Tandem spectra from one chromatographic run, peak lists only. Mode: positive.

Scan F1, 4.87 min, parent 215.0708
mz,intensity
84.996,5
103.006,12
109.024,9
124.081,5
133.986,5
149.939,6
166.937,9
184.113,31
190.048,5
197.114,4
199.036,5
204.062,5
206.071,5
206.253,4
209.858,7
212.110,26
213.107,4
215.072,100

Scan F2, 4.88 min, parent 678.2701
mz,intensity
262.106,4
336.121,100
337.124,18
338.104,5
365.140,14

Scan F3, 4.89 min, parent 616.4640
mz,intensity
206.970,54
229.919,47
245.938,94
247.934,59
285.959,56
290.927,54
309.951,47
332.944,49
336.126,89
336.944,47
393.982,66
413.984,83
475.992,53
477.983,86
540.006,67
540.075,48
599.472,69
616.456,100

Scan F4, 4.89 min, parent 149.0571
mz,intensity
105.031,51
133.881,11
149.060,100

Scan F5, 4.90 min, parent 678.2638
mz,intensity
99.988,8
185.015,6
219.126,8
256.929,6
268.089,6
290.968,8
312.870,11
331.049,6
336.120,100
337.111,24
365.150,9
398.084,6
451.836,7
482.148,6
570.233,6
582.875,7
625.787,9
645.615,9

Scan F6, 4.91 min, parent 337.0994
mz,intensity
308.090,100

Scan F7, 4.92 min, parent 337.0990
mz,intensity
308.089,100

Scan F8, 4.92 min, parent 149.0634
mz,intensity
82.940,5
105.035,14
106.028,4
131.091,5
149.060,100

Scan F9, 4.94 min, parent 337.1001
mz,intensity
206.846,33
231.732,30
296.997,31
308.091,100

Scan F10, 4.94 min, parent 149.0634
mz,intensity
105.030,12
138.505,5
149.062,100

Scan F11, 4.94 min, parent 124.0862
mz,intensity
123.089,14
124.087,100

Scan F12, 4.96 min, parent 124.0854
mz,intensity
83.060,6
84.045,6
107.086,6
124.087,100

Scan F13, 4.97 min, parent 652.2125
mz,intensity
336.121,36
337.105,100
338.105,22

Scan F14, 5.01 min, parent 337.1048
mz,intensity
206.985,1
278.996,1
308.087,1
337.105,100

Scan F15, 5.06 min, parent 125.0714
mz,intensity
84.959,100
102.970,23

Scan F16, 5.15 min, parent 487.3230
mz,intensity
81.069,6
166.062,9
167.070,13
221.010,6
227.969,7
253.152,7
259.087,7
301.131,7
337.107,7
351.929,8
393.024,7
402.952,6
407.062,6
435.492,7
442.770,8
445.232,8
485.041,6
487.322,100

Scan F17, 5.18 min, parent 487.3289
mz,intensity
99.078,7
126.023,6
163.107,6
171.068,7
172.058,6
200.967,9
204.898,6
229.010,8
294.971,8
304.969,5
337.899,8
357.944,7
398.790,7
407.054,6
425.155,7
442.496,6
449.276,7
487.326,100

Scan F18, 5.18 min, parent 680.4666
mz,intensity
134.999,7
197.021,7
234.149,9
282.181,9
336.121,10
337.104,77
338.107,12
362.837,8
365.139,40
366.144,19
367.144,11
444.926,9
571.479,9
571.997,8
621.564,8
642.960,10
678.099,8
680.466,100

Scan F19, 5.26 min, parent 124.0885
mz,intensity
83.060,5
84.948,2
84.966,4
97.067,3
108.055,3
115.940,2
124.087,100

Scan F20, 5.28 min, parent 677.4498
mz,intensity
80.946,7
149.095,7
313.875,8
335.968,7
337.071,7
337.107,29
348.128,9
365.135,65
393.097,9
538.498,8
541.797,11
550.739,8
571.280,7
641.055,9
672.121,8
674.926,10
675.501,9
677.451,100

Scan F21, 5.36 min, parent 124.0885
mz,intensity
82.066,7
84.042,3
112.150,4
124.086,100

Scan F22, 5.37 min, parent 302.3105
mz,intensity
88.075,71
131.034,91
173.984,46
187.002,51
213.111,86
227.055,49
235.060,97
245.085,100
258.282,94
263.972,71
267.003,69
267.049,74
269.041,51
300.118,91

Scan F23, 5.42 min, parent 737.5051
mz,intensity
117.088,2
128.984,2
133.967,1
184.072,3
184.105,1
185.087,1
226.955,1
274.076,1
291.205,1
371.773,2
384.050,1
384.181,1
507.068,2
537.971,1
576.616,2
586.814,2
640.925,1
737.504,100

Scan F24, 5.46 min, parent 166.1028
mz,intensity
84.959,30
124.052,5
124.086,100
143.995,9
144.043,6
147.040,6
149.007,8

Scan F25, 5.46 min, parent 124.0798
mz,intensity
83.062,100
107.051,40

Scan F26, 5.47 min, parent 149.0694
mz,intensity
104.055,24
105.034,100
134.075,16

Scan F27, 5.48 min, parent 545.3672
mz,intensity
116.003,8
162.919,8
203.056,9
254.971,9
259.206,10
285.063,8
296.883,10
331.146,8
336.122,10
337.106,15
396.159,9
404.813,8
417.090,9
425.915,9
513.146,8
516.758,10
543.025,9
545.368,100

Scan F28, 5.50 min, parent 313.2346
mz,intensity
105.032,18
149.060,100
150.065,12
168.037,5
313.234,84

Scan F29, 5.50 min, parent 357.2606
mz,intensity
163.074,11
166.159,10
168.986,7
198.124,9
205.202,6
213.105,6
221.132,5
232.023,7
239.075,5
256.120,7
296.904,5
315.041,7
316.038,8
349.928,8
352.073,5
355.065,6
355.266,5
357.263,100

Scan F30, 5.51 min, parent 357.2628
mz,intensity
155.144,6
160.006,5
163.074,9
219.117,4
225.177,4
234.969,4
241.957,8
251.178,5
255.173,4
267.156,4
313.185,5
320.158,4
323.236,6
333.060,5
337.217,4
338.200,5
355.275,12
357.261,100

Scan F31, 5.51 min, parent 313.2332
mz,intensity
105.035,7
124.001,4
148.970,6
149.059,100
150.061,10
258.076,4
313.235,67

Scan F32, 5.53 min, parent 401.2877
mz,intensity
74.936,4
105.028,5
123.041,4
150.068,4
194.934,4
198.017,4
232.948,4
235.087,5
247.176,6
271.964,4
281.936,4
326.022,4
358.857,5
376.023,4
378.008,7
381.727,4
399.312,14
401.288,100

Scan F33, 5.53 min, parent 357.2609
mz,intensity
123.121,4
126.028,5
132.993,4
163.079,4
167.072,5
195.031,4
216.996,5
232.026,4
237.147,5
243.091,6
297.993,6
299.160,10
304.895,7
314.091,4
341.251,8
355.278,7
355.359,7
357.261,100

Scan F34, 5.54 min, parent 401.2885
mz,intensity
134.021,7
194.909,6
208.823,6
222.112,6
224.970,6
239.065,7
247.912,7
282.167,7
303.048,7
309.130,7
316.988,7
339.124,7
348.993,6
391.077,6
399.066,11
399.224,8
399.295,11
401.288,100

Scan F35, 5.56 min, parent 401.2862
mz,intensity
96.927,4
110.972,5
111.082,6
123.083,7
155.019,7
166.077,4
180.799,6
193.961,6
259.109,5
266.175,4
337.208,8
340.861,6
355.944,7
377.006,5
379.055,4
399.170,5
399.313,22
401.289,100

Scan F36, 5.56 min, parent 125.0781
mz,intensity
84.960,87
97.028,23
125.081,100

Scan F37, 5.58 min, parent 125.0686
mz,intensity
83.060,96
84.057,92
84.961,87
120.979,100

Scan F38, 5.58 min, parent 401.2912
mz,intensity
135.121,7
137.041,6
149.061,14
159.032,5
181.084,5
248.112,9
317.900,6
331.087,5
336.006,7
336.996,5
359.124,8
375.932,5
375.997,6
379.107,6
380.009,5
399.226,9
399.314,23
401.288,100

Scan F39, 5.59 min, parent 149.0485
mz,intensity
105.034,100
128.018,25
130.121,19
131.975,43

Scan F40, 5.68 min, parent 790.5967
mz,intensity
117.091,61
168.037,39
170.087,53
175.134,85
185.056,29
215.031,42
249.070,38
267.058,40
317.016,34
407.311,40
457.686,35
468.212,28
510.237,35
525.015,31
534.796,34
616.524,35
667.051,33
790.606,100

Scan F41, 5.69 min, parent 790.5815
mz,intensity
101.093,30
103.073,30
117.093,100
140.068,26
152.012,27
168.035,28
173.070,27
184.076,65
291.215,26
306.149,26
320.985,26
344.979,30
545.916,32
688.875,34
732.763,27
773.475,36
773.557,30
790.585,91

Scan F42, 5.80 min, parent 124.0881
mz,intensity
123.057,4
123.090,15
124.038,4
124.087,100

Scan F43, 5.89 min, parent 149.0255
mz,intensity
90.946,44
105.033,100

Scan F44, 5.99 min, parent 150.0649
mz,intensity
95.938,56
97.991,33
105.035,100
107.930,56
111.056,40
131.008,65
147.004,92

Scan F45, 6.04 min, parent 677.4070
mz,intensity
141.990,7
151.071,6
268.267,7
313.281,8
333.946,7
336.103,7
337.109,34
338.111,10
351.129,6
365.134,69
366.131,6
537.483,13
538.510,7
598.282,9
631.403,10
647.276,10
675.386,9
677.412,100

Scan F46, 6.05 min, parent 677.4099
mz,intensity
168.105,6
226.948,6
244.109,6
337.104,47
365.136,75
400.345,6
431.190,6
535.240,8
537.490,7
539.221,7
561.099,6
573.350,6
627.011,7
631.396,19
637.311,7
674.457,8
674.498,7
677.415,100

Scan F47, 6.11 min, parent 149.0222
mz,intensity
99.003,19
105.034,100
106.040,18
149.025,100

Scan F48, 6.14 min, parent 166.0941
mz,intensity
84.960,29
96.042,9
102.971,13
123.081,10
124.067,15
124.087,100
125.073,8
125.095,7
125.987,17
143.995,7
148.085,20
162.007,8

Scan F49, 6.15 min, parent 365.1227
mz,intensity
87.046,71
97.064,100
125.033,96
162.108,86
226.949,71
261.019,64
324.990,57
361.102,96
362.370,64

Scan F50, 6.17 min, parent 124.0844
mz,intensity
83.062,2
84.044,3
84.064,2
97.051,4
106.065,3
107.060,2
124.087,100

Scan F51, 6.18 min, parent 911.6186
mz,intensity
82.945,58
123.038,44
137.097,51
153.016,47
160.004,56
198.945,49
256.094,67
272.189,54
303.900,56
338.093,86
400.816,54
649.122,49
729.262,58
754.811,100
795.755,47
805.403,47
874.357,51
877.808,49

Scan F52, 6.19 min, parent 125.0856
mz,intensity
83.062,32
84.039,28
84.958,100
107.061,67

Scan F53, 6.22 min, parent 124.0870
mz,intensity
116.971,2
124.087,100

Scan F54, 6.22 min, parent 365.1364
mz,intensity
118.089,91
122.131,85
133.001,88
138.097,100
206.986,58
230.098,61
239.111,94
257.080,94
265.949,48
316.918,58
320.945,73
321.998,88

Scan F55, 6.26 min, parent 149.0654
mz,intensity
90.981,25
105.032,100

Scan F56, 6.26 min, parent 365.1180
mz,intensity
109.103,75
129.056,53
137.062,94
195.133,61
198.933,100
217.079,64
219.060,50
223.094,50
240.864,61
285.167,58
299.005,56
303.022,64
317.025,64
335.277,69
342.059,53
347.325,61
363.217,56
363.249,53

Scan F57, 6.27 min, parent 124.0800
mz,intensity
84.961,100
97.026,83
115.962,97

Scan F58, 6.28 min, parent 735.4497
mz,intensity
87.040,6
88.050,6
145.049,6
184.075,32
340.218,6
469.991,6
525.898,6
543.302,6
551.908,7
603.412,7
633.893,6
689.445,18
690.444,9
710.904,6
732.338,7
732.523,11
733.058,7
735.455,100

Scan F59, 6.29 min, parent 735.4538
mz,intensity
140.068,6
143.993,7
184.065,6
217.168,7
307.004,10
328.064,7
331.016,11
338.109,9
373.287,6
450.032,7
483.817,6
593.544,5
598.944,6
631.400,7
689.442,13
732.111,5
732.599,12
735.454,100

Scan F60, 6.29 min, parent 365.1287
mz,intensity
105.071,7
111.107,6
155.943,5
170.142,7
191.017,10
206.012,7
218.074,6
220.017,6
235.927,8
248.980,6
275.162,12
294.949,7
296.097,6
298.030,8
311.998,6
315.099,6
345.876,6
365.134,100

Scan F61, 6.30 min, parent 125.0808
mz,intensity
83.060,12
108.062,13
120.981,12
125.084,100

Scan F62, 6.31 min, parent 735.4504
mz,intensity
169.028,8
184.072,13
230.117,9
262.029,11
325.053,8
434.772,7
532.863,7
557.294,7
561.192,9
631.399,9
643.461,8
660.906,10
689.444,15
690.442,12
709.100,9
732.547,10
733.514,9
735.452,100

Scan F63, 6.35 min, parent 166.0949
mz,intensity
84.956,11
85.044,9
107.064,16
120.080,11
124.088,65
125.070,7
125.092,10
126.008,5
141.033,11
148.085,9
149.073,7
150.054,8
162.008,7
166.098,100

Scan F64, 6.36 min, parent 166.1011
mz,intensity
84.044,4
84.962,9
102.974,3
124.087,57
125.990,3
138.994,3
143.999,4
162.006,4
166.100,100

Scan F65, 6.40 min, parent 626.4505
mz,intensity
123.995,7
163.949,7
210.917,7
225.934,12
243.936,10
245.068,7
290.003,7
312.951,9
331.947,8
393.980,11
456.990,9
476.934,7
480.984,7
540.999,13
542.012,11
565.353,7
623.032,100
624.027,41

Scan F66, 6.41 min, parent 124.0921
mz,intensity
117.960,100

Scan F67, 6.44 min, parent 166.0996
mz,intensity
84.959,9
107.060,6
124.061,5
124.087,82
143.997,9
148.086,9
150.069,10
162.004,7
166.097,100

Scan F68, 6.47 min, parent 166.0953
mz,intensity
84.961,8
108.067,15
120.083,6
123.079,9
124.090,100
125.081,6
125.986,11
140.948,7
149.075,11
150.070,10
162.003,13

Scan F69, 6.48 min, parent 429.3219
mz,intensity
90.977,5
139.112,6
159.125,4
197.026,4
290.053,4
298.921,5
313.111,5
367.725,9
369.162,5
386.985,6
407.229,6
427.104,4
427.231,3
427.317,10
429.321,100

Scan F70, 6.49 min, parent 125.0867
mz,intensity
84.043,15
125.084,100

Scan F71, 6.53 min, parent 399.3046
mz,intensity
83.060,56
85.102,64
97.100,67
107.091,54
111.117,54
141.015,74
165.054,56
168.012,74
221.125,77
249.142,56
249.186,41
250.890,54
325.821,59
334.178,67
337.097,100
381.304,56
397.162,59

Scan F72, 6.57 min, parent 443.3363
mz,intensity
97.068,4
128.954,2
185.137,3
225.042,3
245.141,2
317.207,2
354.147,3
372.848,2
381.972,3
385.184,2
391.307,3
399.757,3
402.022,4
415.291,2
416.271,2
424.258,2
441.198,3
443.338,100

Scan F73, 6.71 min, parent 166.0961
mz,intensity
81.928,9
84.946,4
84.961,6
108.041,8
120.077,7
124.018,8
124.087,91
125.075,14
125.097,7
126.077,7
148.086,7
149.022,7
166.097,100

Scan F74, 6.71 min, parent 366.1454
mz,intensity
80.943,58
87.044,87
115.082,87
125.063,77
186.999,81
217.938,68
235.933,61
243.102,65
244.104,74
276.973,61
289.964,71
320.955,71
322.132,100
364.199,77

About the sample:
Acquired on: impact
Study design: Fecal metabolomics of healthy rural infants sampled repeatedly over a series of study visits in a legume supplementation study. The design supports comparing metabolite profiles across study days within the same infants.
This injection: method: C18 reverse phase, ESI positive, Maxis Impact HD; run type: standard
Project: Malawi Legume Study
MassIVE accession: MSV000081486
